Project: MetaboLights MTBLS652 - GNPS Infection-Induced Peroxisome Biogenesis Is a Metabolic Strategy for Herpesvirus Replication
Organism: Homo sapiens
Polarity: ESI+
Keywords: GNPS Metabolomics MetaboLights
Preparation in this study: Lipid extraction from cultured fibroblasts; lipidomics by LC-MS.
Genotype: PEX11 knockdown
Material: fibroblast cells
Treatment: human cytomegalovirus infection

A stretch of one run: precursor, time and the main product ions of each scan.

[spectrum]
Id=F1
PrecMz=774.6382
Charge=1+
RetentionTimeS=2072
299.037(5.1),369.123(7.0),371.000(4.8),427.201(8.1),450.288(9.6),
505.531(8.0),518.618(5.5),540.613(8.6),617.970(19.4),628.417(5.2),
633.322(51.5),659.459(4.8),710.623(9.5),714.963(7.8),729.367(8.9),
731.238(100.0),731.791(5.8),733.890(7.7),736.333(5.5),755.611(9.4),
756.564(22.4),757.116(5.9)

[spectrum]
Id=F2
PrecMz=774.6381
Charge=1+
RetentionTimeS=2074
363.037(8.6),390.242(19.5),418.949(11.1),482.328(20.2),492.122(12.4),
535.464(9.8),568.200(8.3),575.977(24.6),614.284(16.1),633.346(90.9),
645.442(10.5),648.447(13.9),699.791(18.2),702.499(16.2),727.855(10.7),
728.593(16.0),731.335(100.0),739.298(10.0),742.075(25.2),755.292(9.5),
756.483(23.5),757.489(14.3)

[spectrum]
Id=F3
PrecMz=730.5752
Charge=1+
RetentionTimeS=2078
294.204(12.5),339.106(17.4),364.096(2.3),392.123(100.0),420.276(3.1),
712.229(8.3)

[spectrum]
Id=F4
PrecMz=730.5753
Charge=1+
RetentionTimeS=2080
294.172(10.3),339.117(17.6),364.105(2.4),392.113(100.0),420.105(4.1),
712.274(7.6)

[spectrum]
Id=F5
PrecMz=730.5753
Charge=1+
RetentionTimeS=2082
294.193(10.8),339.127(17.5),364.118(2.3),392.128(100.0),420.119(3.4),
712.346(7.1)

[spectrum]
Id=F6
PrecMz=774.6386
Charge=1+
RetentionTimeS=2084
294.718(8.5),339.209(15.4),369.904(27.4),371.041(10.2),385.187(16.7),
390.143(30.9),435.534(7.1),477.293(10.3),505.465(7.6),510.239(7.2),
530.369(10.2),582.452(7.1),589.436(10.4),633.313(100.0),659.983(16.6),
674.197(21.2),700.337(15.3),737.923(20.2),755.865(7.8),756.527(11.4),
757.141(9.6),765.372(8.1)

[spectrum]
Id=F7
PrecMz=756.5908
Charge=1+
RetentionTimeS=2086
266.284(2.2),294.167(13.0),337.079(2.0),364.083(20.6),365.124(20.5),
390.197(6.9),392.099(100.0),393.188(7.5),418.038(5.3),420.141(18.7),
446.216(2.0),738.280(10.8)

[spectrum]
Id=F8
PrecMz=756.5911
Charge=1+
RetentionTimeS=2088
266.122(3.4),294.195(13.9),364.096(23.8),365.137(25.5),390.241(8.7),
392.128(100.0),393.203(6.8),418.175(4.7),420.087(16.6),738.196(12.7)

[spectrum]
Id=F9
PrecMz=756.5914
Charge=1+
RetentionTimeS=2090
294.211(11.3),364.109(19.6),365.143(20.4),390.063(6.4),392.102(100.0),
393.292(6.0),418.160(4.9),420.153(16.1),738.324(13.6)

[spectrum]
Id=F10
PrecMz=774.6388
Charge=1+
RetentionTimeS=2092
280.711(10.1),282.286(16.4),304.952(16.2),390.398(26.2),511.250(7.9),
515.333(9.9),538.181(34.8),546.346(39.5),591.135(15.2),599.456(15.9),
617.122(19.2),632.649(44.3),633.455(100.0),672.917(7.7),676.039(12.2),
679.279(13.9),693.709(25.7),730.623(13.8),731.500(11.5),738.527(18.4),
751.000(11.4),756.691(20.4)

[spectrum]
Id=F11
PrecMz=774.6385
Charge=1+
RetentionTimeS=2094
220.833(3.9),222.000(10.6),255.129(11.0),267.083(3.5),286.999(10.1),
296.869(6.2),354.833(3.3),386.833(4.4),417.225(9.1),444.667(3.8),
510.283(6.5),612.545(6.7),616.833(3.8),632.748(13.9),633.318(100.0),
633.878(6.3),687.250(5.5),730.588(11.8),731.121(6.9),737.961(6.1),
754.833(3.8),756.483(20.0)

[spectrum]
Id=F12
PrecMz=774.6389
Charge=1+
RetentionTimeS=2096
221.798(9.2),255.214(13.5),368.966(8.5),369.667(5.9),383.362(11.9),
503.119(9.3),505.451(10.9),518.920(21.1),528.535(9.4),605.250(6.4),
631.289(7.8),632.637(42.3),633.489(100.0),636.872(12.0),650.467(17.3),
659.867(13.3),675.210(13.0),714.113(9.5),729.625(10.6),741.712(9.1),
747.554(10.0),756.619(17.0)
